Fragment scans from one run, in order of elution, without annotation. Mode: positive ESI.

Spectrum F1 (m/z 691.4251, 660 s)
ProductMz | Intensity
301.141 | 407
413.267 | 999
631.285 | 24
691.423 | 368

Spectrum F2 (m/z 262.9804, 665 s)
ProductMz | Intensity
101.009 | 174
101.951 | 222
104.993 | 540
132.138 | 236
142.975 | 116
143.054 | 290
162.007 | 122
180.977 | 200
203.111 | 172
262.979 | 999

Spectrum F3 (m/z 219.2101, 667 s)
ProductMz | Intensity
79.058 | 52
98.975 | 999
107.084 | 65
116.982 | 52
121.102 | 75
158.996 | 47
159.031 | 283
177.043 | 58
203.142 | 72
219.209 | 153

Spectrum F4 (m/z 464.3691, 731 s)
ProductMz | Intensity
74.097 | 735
171.137 | 229
223.063 | 138
341.019 | 102
343.015 | 182
404.926 | 111
429.090 | 153
431.087 | 179
447.116 | 253
464.373 | 999

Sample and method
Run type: standard
Material: lipid standards
Study: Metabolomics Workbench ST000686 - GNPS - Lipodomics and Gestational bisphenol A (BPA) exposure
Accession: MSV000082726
